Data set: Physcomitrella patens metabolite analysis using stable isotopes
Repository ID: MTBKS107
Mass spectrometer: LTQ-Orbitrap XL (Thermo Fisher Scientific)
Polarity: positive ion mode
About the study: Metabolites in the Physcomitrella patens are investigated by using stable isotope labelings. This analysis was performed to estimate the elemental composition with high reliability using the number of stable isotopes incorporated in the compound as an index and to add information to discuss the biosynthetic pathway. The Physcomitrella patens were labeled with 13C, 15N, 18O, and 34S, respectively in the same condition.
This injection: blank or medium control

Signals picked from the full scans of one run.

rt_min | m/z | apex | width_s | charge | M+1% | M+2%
41.10 | 841.567 | 1.1e4 | 29 | 1 | 51 | -
41.10 | 441.336 | 8.0e3 | 34 | - | - | -
41.10 | 198.113 | 4.7e3 | 113 | - | - | -
41.10 | 734.238 | 3.8e3 | 37 | - | - | -
41.10 | 668.386 | 3.4e3 | 32 | - | - | -
41.10 | 316.212 | 3.4e3 | 16 | - | - | -
41.10 | 670.401 | 3.2e3 | 16 | - | - | -
41.14 | 448.327 | 5.9e3 | 729 | - | - | -
41.14 | 530.333 | 5.3e3 | 140 | - | - | -
41.14 | 524.307 | 3.3e3 | 135 | - | - | -
41.14 | 468.317 | 3.3e3 | 55 | - | - | -
41.19 | 530.406 | 3.3e3 | 37 | - | - | -
41.23 | 632.401 | 6.9e3 | 42 | - | - | -
41.23 | 492.353 | 4.6e3 | 424 | - | - | -
41.32 | 524.452 | 1.0e4 | 77 | - | - | -
41.32 | 708.417 | 4.3e3 | 403 | - | - | -
41.32 | 463.310 | 3.6e3 | 146 | - | - | -
41.32 | 521.283 | 3.4e3 | 56 | - | - | -
41.41 | 228.196 | 7.6e3 | 98 | - | - | -
41.41 | 856.592 | 4.9e3 | 32 | - | - | -
41.41 | 605.412 | 4.8e3 | 53 | - | - | -
41.41 | 198.115 | 4.7e3 | 66 | - | - | -
41.41 | 506.369 | 3.7e3 | 79 | - | - | -
41.45 | 273.254 | 5.0e3 | 116 | - | - | -
41.50 | 372.238 | 4.0e3 | 45 | - | - | -
41.50 | 598.380 | 3.6e3 | 55 | - | - | -
41.50 | 139.988 | 3.6e3 | 24 | - | - | -
41.50 | 546.400 | 3.5e3 | 40 | - | - | -
41.54 | 604.409 | 1.4e4 | 66 | - | - | -
41.54 | 465.289 | 4.4e3 | 487 | - | - | -
41.54 | 500.322 | 4.2e3 | 227 | - | - | -
41.54 | 857.094 | 3.7e3 | 32 | - | - | -
41.54 | 606.422 | 3.7e3 | 29 | - | - | -
41.54 | 330.300 | 3.7e3 | 13 | - | - | -
41.54 | 563.362 | 3.6e3 | 21 | - | - | -
41.54 | 510.328 | 3.3e3 | 24 | - | - | -
41.54 | 586.333 | 3.3e3 | 21 | - | - | -
41.54 | 874.683 | 3.2e3 | 82 | - | - | -
41.58 | 480.418 | 1.0e4 | 124 | - | - | -
41.58 | 149.045 | 4.7e3 | 341 | - | - | -
41.58 | 359.261 | 4.4e3 | 354 | - | - | -
41.58 | 870.608 | 4.1e3 | 40 | - | - | -
41.58 | 281.123 | 3.6e3 | 140 | - | - | -
41.58 | 521.315 | 3.5e3 | 50 | - | - | -
41.58 | 588.338 | 3.4e3 | 24 | - | - | -
41.63 | 372.347 | 7.5e3 | 11 | - | - | -
41.63 | 244.191 | 7.4e3 | 82 | - | - | -
41.63 | 588.375 | 3.4e3 | 230 | - | - | -
41.63 | 338.254 | 3.2e3 | 24 | - | - | -
41.67 | 414.322 | 6.0e3 | 122 | - | - | -
41.71 | 344.316 | 1.3e4 | 309 | - | - | -
41.71 | 404.337 | 3.7e3 | 56 | - | - | -
41.71 | 420.369 | 3.2e3 | 55 | - | - | -
41.76 | 871.109 | 4.1e3 | 37 | - | - | -
41.80 | 416.301 | 7.8e3 | 417 | - | - | -
41.80 | 651.472 | 3.2e3 | 16 | - | - | -
41.85 | 344.270 | 5.5e3 | 460 | - | - | -
41.94 | 518.369 | 3.5e3 | 93 | - | - | -
41.94 | 504.281 | 3.3e3 | 40 | - | - | -
41.98 | 468.332 | 5.3e3 | 61 | - | - | -
41.98 | 358.259 | 3.8e3 | 119 | - | - | -
41.98 | 538.149 | 3.3e3 | 42 | - | - | -
42.02 | 711.495 | 3.6e3 | 56 | - | - | -
42.07 | 284.331 | 5.6e3 | 11 | - | - | -
42.07 | 391.252 | 3.6e3 | 32 | - | - | -
42.11 | 674.484 | 3.7e3 | 87 | - | - | -
42.20 | 678.407 | 3.5e3 | 132 | - | - | -
42.20 | 328.285 | 3.3e3 | 21 | - | - | -
42.25 | 568.479 | 5.6e3 | 69 | - | - | -
42.29 | 341.316 | 8.4e3 | 13 | - | - | -
42.29 | 501.393 | 4.7e3 | 90 | - | - | -
42.29 | 281.051 | 4.2e3 | 185 | - | - | -
42.29 | 462.343 | 3.4e3 | 50 | - | - | -
42.29 | 660.432 | 3.3e3 | 11 | - | - | -
42.34 | 462.361 | 6.7e3 | 196 | - | - | -
42.34 | 416.243 | 6.5e3 | 11 | - | - | -
42.34 | 648.435 | 5.4e3 | 74 | - | - | -
42.34 | 598.380 | 4.5e3 | 152 | - | - | -
42.34 | 198.116 | 4.0e3 | 50 | - | - | -
42.38 | 183.988 | 4.8e3 | 77 | - | - | -
42.38 | 507.336 | 4.1e3 | 424 | - | - | -
42.38 | 840.603 | 3.9e3 | 21 | - | - | -
42.42 | 584.187 | 1.1e4 | 378 | - | - | -
42.42 | 346.295 | 7.8e3 | 26 | - | - | -
42.42 | 600.447 | 6.0e3 | 188 | - | - | -
42.42 | 848.595 | 5.1e3 | 53 | 2 | 101 | -
42.42 | 835.081 | 4.3e3 | 34 | - | - | -
42.42 | 344.280 | 3.8e3 | 56 | - | - | -
42.42 | 280.129 | 3.6e3 | 37 | - | - | -
42.47 | 402.228 | 1.6e4 | 13 | - | - | -
42.51 | 726.428 | 3.5e3 | 21 | - | - | -
42.56 | 738.523 | 1.2e4 | 74 | - | - | -
42.56 | 368.316 | 6.3e3 | 32 | - | - | -
42.56 | 420.332 | 3.7e3 | 42 | - | - | -
42.64 | 478.264 | 4.0e3 | 95 | - | - | -
42.69 | 314.342 | 1.6e4 | 11 | - | - | -
42.69 | 508.421 | 5.3e3 | 79 | - | - | -
42.69 | 476.358 | 5.2e3 | 458 | - | - | -
42.69 | 198.117 | 4.6e3 | 34 | - | - | -
42.69 | 632.437 | 4.0e3 | 130 | - | - | -
42.69 | 585.186 | 3.5e3 | 66 | - | - | -
42.69 | 163.133 | 3.4e3 | 19 | - | - | -
42.69 | 433.299 | 3.2e3 | 82 | - | - | -
42.73 | 186.981 | 3.8e3 | 34 | - | - | -
42.73 | 359.299 | 3.3e3 | 48 | - | - | -
42.78 | 479.305 | 4.2e3 | 196 | - | - | -
42.82 | 410.348 | 1.8e4 | 26 | 1 | 30 | -
42.82 | 522.364 | 4.4e3 | 558 | - | - | -
42.82 | 408.296 | 4.2e3 | 417 | - | - | -
42.82 | 658.439 | 4.0e3 | 21 | - | - | -
42.82 | 692.460 | 3.8e3 | 71 | - | - | -
42.82 | 662.448 | 3.4e3 | 34 | - | - | -
42.82 | 113.133 | 3.3e3 | 26 | - | - | -
42.87 | 732.225 | 5.9e3 | 103 | - | - | -
42.87 | 400.306 | 4.2e3 | 122 | - | - | -
42.87 | 630.191 | 3.8e3 | 27 | - | - | -
42.91 | 369.384 | 1.9e4 | 18 | 1 | 25 | -
42.95 | 294.243 | 1.2e4 | 21 | - | - | -
42.95 | 343.332 | 1.0e4 | 13 | - | - | -
42.95 | 812.566 | 6.2e3 | 42 | 2 | 73 | -
42.95 | 661.472 | 4.7e3 | 82 | - | - | -
42.95 | 353.236 | 3.6e3 | 130 | - | - | -
42.95 | 407.338 | 3.6e3 | 24 | - | - | -
42.95 | 646.417 | 3.3e3 | 56 | - | - | -
43.00 | 341.251 | 1.1e4 | 282 | - | - | -
43.04 | 281.248 | 9.5e3 | 457 | - | - | -
43.04 | 826.580 | 7.5e3 | 37 | 2 | 85 | -
43.04 | 548.416 | 4.1e3 | 85 | - | - | -
43.04 | 659.206 | 4.0e3 | 24 | - | - | -
43.08 | 418.317 | 8.9e3 | 21 | - | - | -
43.08 | 404.301 | 7.0e3 | 18 | - | - | -
43.08 | 420.368 | 5.5e3 | 98 | - | - | -
43.08 | 330.264 | 5.3e3 | 45 | - | - | -
43.08 | 544.348 | 4.8e3 | 424 | - | - | -
43.08 | 535.404 | 4.4e3 | 61 | - | - | -
43.08 | 460.254 | 3.2e3 | 34 | - | - | -
43.13 | 406.244 | 1.5e4 | 398 | - | - | -
43.13 | 339.301 | 1.1e4 | 24 | - | - | -
43.13 | 566.463 | 6.4e3 | 61 | - | - | -
43.17 | 825.572 | 1.3e4 | 63 | - | - | -
43.17 | 430.317 | 7.2e3 | 701 | - | - | -
43.17 | 384.311 | 6.4e3 | 93 | - | - | -
43.17 | 436.400 | 4.0e3 | 53 | - | - | -
43.17 | 913.625 | 3.7e3 | 50 | - | - | -
43.17 | 621.414 | 3.7e3 | 24 | - | - | -
43.17 | 422.384 | 3.4e3 | 82 | - | - | -
43.22 | 370.295 | 4.9e3 | 21 | - | - | -
43.26 | 869.598 | 6.0e3 | 71 | - | - | -
43.26 | 616.406 | 3.6e3 | 103 | - | - | -
43.26 | 464.359 | 3.2e3 | 29 | - | - | -
43.31 | 622.416 | 4.9e3 | 258 | - | - | -
43.35 | 534.400 | 1.4e4 | 103 | - | - | -
43.35 | 382.316 | 9.2e3 | 16 | - | - | -
43.35 | 389.283 | 7.2e3 | 60 | - | - | -
43.35 | 328.285 | 4.0e3 | 50 | - | - | -
43.35 | 376.306 | 3.4e3 | 24 | - | - | -
43.39 | 466.317 | 1.5e4 | 16 | - | - | -
43.39 | 660.468 | 1.0e4 | 100 | - | - | -
43.39 | 198.119 | 4.8e3 | 91 | - | - | -
43.39 | 506.369 | 4.7e3 | 148 | - | - | -
43.39 | 538.149 | 3.7e3 | 108 | - | - | -
43.39 | 462.343 | 3.6e3 | 29 | - | - | -
43.48 | 322.259 | 1.3e4 | 21 | - | - | -
43.48 | 638.270 | 3.8e3 | 77 | - | - | -
43.53 | 430.389 | 1.1e4 | 11 | - | - | -
43.53 | 386.327 | 5.8e3 | 115 | - | - | -
43.57 | 339.301 | 1.8e4 | 13 | - | - | -
43.57 | 294.243 | 9.6e3 | 13 | - | - | -
43.57 | 509.195 | 5.0e3 | 19 | - | - | -
43.57 | 482.333 | 4.5e3 | 86 | - | - | -
43.57 | 510.291 | 4.2e3 | 235 | - | - | -
43.57 | 670.401 | 4.0e3 | 34 | - | - | -
43.57 | 626.375 | 3.9e3 | 50 | - | - | -
43.61 | 478.411 | 1.6e4 | 98 | 1 | 32 | -
43.61 | 804.568 | 6.8e3 | 53 | - | - | -
43.61 | 546.437 | 4.1e3 | 49 | - | - | -
43.61 | 480.354 | 3.6e3 | 42 | - | - | -
43.61 | 678.443 | 3.4e3 | 53 | - | - | -
43.61 | 391.252 | 3.3e3 | 24 | - | - | -
43.66 | 790.553 | 5.3e3 | 42 | 2 | 75 | -
43.66 | 602.390 | 5.0e3 | 423 | - | - | -
43.66 | 511.184 | 3.2e3 | 29 | - | - | -
43.75 | 481.156 | 4.0e3 | 68 | - | - | -
43.75 | 659.206 | 3.7e3 | 47 | - | - | -
43.75 | 514.374 | 3.3e3 | 13 | - | - | -
43.79 | 386.273 | 7.4e3 | 68 | - | - | -
43.79 | 539.384 | 5.8e3 | 68 | - | - | -
43.79 | 712.289 | 3.6e3 | 76 | - | - | -
43.79 | 668.386 | 3.6e3 | 81 | - | - | -
43.79 | 586.210 | 3.6e3 | 21 | - | - | -
43.84 | 465.128 | 1.4e4 | 487 | - | - | -
43.84 | 805.070 | 5.6e3 | 40 | - | - | -
43.84 | 694.438 | 5.3e3 | 374 | - | - | -
43.84 | 283.263 | 4.8e3 | 471 | - | - | -
43.84 | 295.227 | 3.5e3 | 36 | - | - | -
43.84 | 620.437 | 3.2e3 | 50 | - | - | -
43.92 | 464.130 | 1.8e4 | 500 | - | - | -
43.92 | 450.204 | 9.5e3 | 10 | - | - | -
43.92 | 279.159 | 8.2e3 | 18 | - | - | -
43.92 | 458.384 | 4.0e3 | 71 | - | - | -
43.92 | 414.285 | 3.7e3 | 32 | - | - | -
43.92 | 384.311 | 3.5e3 | 10 | - | - | -
43.97 | 343.332 | 1.0e4 | 25 | - | - | -
43.97 | 558.364 | 4.0e3 | 298 | - | - | -
43.97 | 521.352 | 3.5e3 | 98 | - | - | -
44.01 | 339.301 | 1.3e4 | 13 | - | - | -
44.01 | 532.484 | 7.4e3 | 35 | - | - | -
44.01 | 488.286 | 3.8e3 | 170 | - | - | -
44.01 | 576.411 | 3.7e3 | 18 | - | - | -
44.01 | 662.448 | 3.3e3 | 32 | - | - | -
44.05 | 294.243 | 7.9e3 | 13 | - | - | -
44.05 | 748.402 | 3.8e3 | 39 | - | - | -
44.05 | 690.406 | 3.2e3 | 46 | - | - | -
44.09 | 400.342 | 4.9e3 | 76 | - | - | -
44.09 | 391.252 | 3.7e3 | 23 | - | - | -
44.14 | 372.311 | 1.6e4 | 18 | - | - | -
44.14 | 280.264 | 6.8e3 | 20 | - | - | -
44.14 | 392.374 | 6.8e3 | 65 | - | - | -
44.14 | 609.456 | 5.0e3 | 99 | - | - | -
44.14 | 348.202 | 4.3e3 | 188 | - | - | -
44.14 | 467.305 | 4.1e3 | 172 | - | - | -
44.14 | 454.265 | 3.4e3 | 30 | - | - | -
44.18 | 464.395 | 5.8e3 | 97 | - | - | -
44.18 | 458.275 | 3.8e3 | 67 | - | - | -
44.18 | 750.464 | 3.7e3 | 15 | - | - | -
44.18 | 504.281 | 3.6e3 | 63 | - | - | -
44.18 | 444.369 | 3.5e3 | 60 | - | - | -
44.18 | 726.428 | 3.5e3 | 28 | - | - | -
44.22 | 186.981 | 4.6e3 | 231 | - | - | -
44.26 | 400.379 | 1.5e4 | 12 | - | - | -
44.26 | 532.376 | 7.8e3 | 17 | - | - | -
44.26 | 783.057 | 6.2e3 | 44 | - | - | -
44.26 | 403.299 | 5.2e3 | 281 | - | - | -
44.26 | 478.264 | 4.8e3 | 92 | - | - | -
44.26 | 521.352 | 4.5e3 | 15 | - | - | -
44.26 | 188.623 | 4.0e3 | 71 | - | - | -
44.26 | 510.437 | 4.0e3 | 32 | - | - | -
44.26 | 263.176 | 4.0e3 | 55 | - | - | -
44.26 | 188.642 | 3.9e3 | 44 | - | - | -
44.26 | 636.359 | 3.8e3 | 25 | - | - | -
44.30 | 608.452 | 1.0e4 | 163 | - | - | -
44.30 | 744.562 | 9.8e3 | 147 | - | - | -
44.30 | 560.343 | 6.4e3 | 772 | - | - | -
44.30 | 505.327 | 6.4e3 | 37 | - | - | -
44.30 | 198.120 | 5.6e3 | 32 | - | - | -
44.30 | 590.390 | 5.0e3 | 392 | - | - | -
44.30 | 188.628 | 4.2e3 | 42 | - | - | -
44.30 | 188.620 | 3.9e3 | 44 | - | - | -
44.30 | 360.202 | 3.7e3 | 67 | - | - | -
44.30 | 188.646 | 3.4e3 | 32 | - | - | -
44.30 | 188.644 | 3.4e3 | 24 | - | - | -
44.30 | 566.317 | 3.2e3 | 30 | - | - | -
44.30 | 188.611 | 3.2e3 | 29 | - | - | -
44.34 | 316.248 | 5.5e3 | 22 | - | - | -
44.34 | 421.263 | 4.3e3 | 366 | - | - | -
44.34 | 610.344 | 3.7e3 | 24 | - | - | -
44.34 | 632.437 | 3.5e3 | 20 | - | - | -
44.38 | 360.253 | 1.2e4 | 17 | - | - | -
44.38 | 662.411 | 5.4e3 | 351 | - | - | -
44.38 | 315.196 | 5.0e3 | 12 | - | - | -
44.38 | 353.145 | 5.0e3 | 226 | - | - | -
44.38 | 558.400 | 3.6e3 | 34 | - | - | -
44.38 | 482.154 | 3.2e3 | 27 | - | - | -
44.42 | 532.313 | 8.0e3 | 32 | - | - | -
44.42 | 618.385 | 7.7e3 | 603 | - | - | -
44.42 | 386.290 | 6.5e3 | 24 | - | - | -
44.42 | 745.566 | 5.1e3 | 136 | - | - | -
44.42 | 188.634 | 3.8e3 | 47 | - | - | -
44.42 | 188.615 | 3.7e3 | 44 | - | - | -
44.42 | 353.236 | 3.3e3 | 53 | - | - | -
44.46 | 532.371 | 1.4e4 | 32 | - | - | -
44.46 | 768.539 | 5.7e3 | 42 | 2 | 84 | -
44.46 | 676.464 | 4.8e3 | 39 | - | - | -
44.46 | 188.625 | 4.7e3 | 44 | - | - | -
44.46 | 188.631 | 4.7e3 | 91 | - | - | -
44.46 | 592.333 | 4.5e3 | 549 | - | - | -
44.46 | 188.636 | 4.5e3 | 49 | - | - | -
44.46 | 634.453 | 4.4e3 | 34 | - | - | -
44.46 | 378.358 | 4.3e3 | 353 | - | - | -
44.46 | 676.515 | 4.1e3 | 32 | - | - | -
44.46 | 405.268 | 4.0e3 | 211 | - | - | -
44.46 | 188.639 | 4.0e3 | 44 | - | - | -
44.46 | 689.503 | 3.5e3 | 12 | - | - | -
44.46 | 656.510 | 3.5e3 | 32 | - | - | -
44.46 | 558.437 | 3.4e3 | 42 | - | - | -
44.46 | 188.609 | 3.3e3 | 39 | - | - | -
44.50 | 445.175 | 4.9e3 | 422 | - | - | -
44.50 | 404.301 | 4.8e3 | 99 | - | - | -
44.50 | 616.406 | 4.6e3 | 68 | - | - | -
44.50 | 188.617 | 3.9e3 | 42 | - | - | -
44.54 | 532.381 | 1.2e4 | 39 | - | - | -
44.54 | 532.335 | 1.1e4 | 34 | - | - | -
44.54 | 421.291 | 6.7e3 | 29 | - | - | -
44.54 | 544.348 | 3.7e3 | 54 | - | - | -
44.54 | 580.333 | 3.4e3 | 32 | - | - | -
44.54 | 466.265 | 3.4e3 | 27 | - | - | -
44.58 | 312.363 | 1.2e4 | 15 | - | - | -
44.58 | 468.317 | 5.1e3 | 134 | - | - | -
44.58 | 620.364 | 4.5e3 | 421 | - | - | -
44.58 | 464.137 | 4.5e3 | 295 | - | - | -
44.58 | 710.433 | 4.5e3 | 497 | - | - | -
44.58 | 110.020 | 4.2e3 | 29 | - | - | -
44.58 | 479.305 | 3.8e3 | 123 | - | - | -
44.62 | 760.557 | 5.0e3 | 47 | - | - | -
44.62 | 332.243 | 4.4e3 | 73 | - | - | -
44.62 | 486.307 | 3.7e3 | 46 | - | - | -
44.62 | 360.202 | 3.6e3 | 26 | - | - | -
44.66 | 465.332 | 1.4e4 | 25 | - | - | -
44.66 | 474.343 | 7.4e3 | 437 | - | - | -
44.66 | 606.349 | 5.9e3 | 490 | - | - | -
44.66 | 444.332 | 5.6e3 | 220 | - | - | -
44.66 | 506.369 | 3.6e3 | 38 | - | - | -
44.71 | 522.437 | 8.3e3 | 56 | - | - | -
44.71 | 532.339 | 8.2e3 | 18 | - | - | -
44.71 | 732.225 | 7.2e3 | 105 | - | - | -
44.71 | 354.319 | 6.5e3 | 379 | - | - | -
44.71 | 494.333 | 6.1e3 | 424 | - | - | -
44.71 | 241.074 | 6.0e3 | 321 | - | - | -
44.71 | 111.020 | 5.6e3 | 424 | - | - | -
44.71 | 400.306 | 5.3e3 | 139 | - | - | -
44.71 | 438.313 | 5.2e3 | 15 | - | - | -
44.71 | 486.343 | 4.8e3 | 461 | - | - | -
44.71 | 312.220 | 4.5e3 | 25 | - | - | -
44.71 | 530.333 | 4.4e3 | 102 | - | - | -
44.71 | 514.374 | 4.3e3 | 25 | - | - | -
44.71 | 582.188 | 4.0e3 | 47 | - | - | -
44.71 | 458.275 | 3.9e3 | 15 | - | - | -
44.71 | 468.280 | 3.7e3 | 23 | - | - | -
44.71 | 386.254 | 3.6e3 | 36 | - | - | -
44.71 | 563.362 | 3.6e3 | 18 | - | - | -
44.75 | 656.249 | 4.9e3 | 38 | - | - | -
44.75 | 466.410 | 4.4e3 | 91 | - | - | -
44.75 | 562.432 | 4.3e3 | 113 | - | - | -
44.75 | 155.122 | 3.8e3 | 23 | - | - | -
44.75 | 488.286 | 3.7e3 | 26 | - | - | -
44.75 | 510.328 | 3.6e3 | 47 | - | - | -
44.75 | 350.254 | 3.5e3 | 13 | - | - | -
44.79 | 456.369 | 4.3e3 | 28 | - | - | -
44.79 | 588.374 | 3.8e3 | 28 | - | - | -
44.79 | 592.458 | 3.8e3 | 69 | - | - | -
44.83 | 464.301 | 9.5e3 | 16 | - | - | -
44.83 | 346.259 | 4.9e3 | 105 | - | - | -
44.83 | 746.527 | 4.6e3 | 36 | 2 | 80 | -
44.83 | 610.344 | 3.2e3 | 10 | - | - | -
44.88 | 604.369 | 4.9e3 | 624 | - | - | -
44.88 | 656.201 | 4.5e3 | 25 | - | - | -
44.92 | 430.353 | 7.5e3 | 41 | - | - | -
44.92 | 760.544 | 6.7e3 | 31 | 2 | 93 | -
44.92 | 528.390 | 4.1e3 | 38 | - | - | -
44.92 | 514.411 | 3.6e3 | 64 | - | - | -
44.92 | 636.432 | 3.4e3 | 45 | - | - | -
44.96 | 566.318 | 4.9e3 | 167 | - | - | -
44.96 | 533.424 | 4.6e3 | 79 | - | - | -
44.96 | 582.189 | 4.1e3 | 32 | - | - | -
44.96 | 393.268 | 3.8e3 | 21 | - | - | -
44.96 | 467.305 | 3.7e3 | 78 | - | - | -
45.01 | 486.416 | 6.3e3 | 72 | - | - | -
45.01 | 660.231 | 5.0e3 | 204 | - | - | -
45.01 | 661.219 | 4.2e3 | 84 | - | - | -
45.01 | 594.157 | 3.8e3 | 62 | - | - | -
45.01 | 391.109 | 3.3e3 | 32 | - | - | -
45.05 | 656.204 | 4.1e3 | 29 | - | - | -
45.05 | 499.341 | 4.1e3 | 28 | - | - | -
45.05 | 389.284 | 3.7e3 | 18 | - | - | -
45.05 | 638.375 | 3.7e3 | 21 | - | - | -
45.09 | 468.390 | 9.5e3 | 24 | - | - | -
45.09 | 447.117 | 6.7e3 | 278 | - | - | -
45.09 | 646.417 | 4.7e3 | 214 | - | - | -
45.09 | 504.390 | 4.2e3 | 187 | - | - | -
45.09 | 1101.340 | 3.4e3 | 16 | - | - | -
45.14 | 834.558 | 7.5e3 | 154 | - | - | -
45.14 | 634.453 | 3.7e3 | 13 | - | - | -
45.23 | 330.264 | 1.5e4 | 16 | - | - | -
45.23 | 375.322 | 1.2e4 | 13 | - | - | -
45.23 | 210.131 | 3.2e3 | 13 | - | - | -
45.27 | 488.286 | 3.7e3 | 24 | - | - | -
45.27 | 506.369 | 3.3e3 | 21 | - | - | -
45.36 | 303.232 | 5.0e3 | 13 | - | - | -
45.40 | 316.248 | 8.6e3 | 18 | - | - | -
45.40 | 724.513 | 4.6e3 | 21 | - | - | -
45.40 | 678.443 | 4.2e3 | 102 | - | - | -
45.40 | 539.146 | 3.8e3 | 81 | - | - | -
45.40 | 722.433 | 3.3e3 | 45 | - | - | -
45.45 | 738.528 | 6.5e3 | 34 | - | - | -
45.45 | 592.442 | 4.7e3 | 68 | - | - | -
45.45 | 442.353 | 4.3e3 | 65 | - | - | -
45.45 | 464.359 | 4.3e3 | 29 | - | - | -
45.45 | 660.202 | 4.3e3 | 34 | - | - | -
45.45 | 582.349 | 3.5e3 | 37 | - | - | -
45.45 | 580.333 | 3.5e3 | 32 | - | - | -
45.49 | 556.442 | 6.0e3 | 10 | - | - | -
45.49 | 360.202 | 3.9e3 | 24 | - | - | -
45.53 | 416.337 | 9.7e3 | 102 | - | - | -
45.53 | 682.401 | 4.1e3 | 32 | - | - | -
45.53 | 483.300 | 4.0e3 | 31 | - | - | -
45.53 | 584.420 | 3.5e3 | 34 | - | - | -
45.53 | 1101.341 | 3.2e3 | 16 | - | - | -
45.58 | 211.109 | 5.7e3 | 10 | - | - | -
45.58 | 478.264 | 4.9e3 | 72 | - | - | -
45.58 | 503.372 | 4.7e3 | 32 | - | - | -
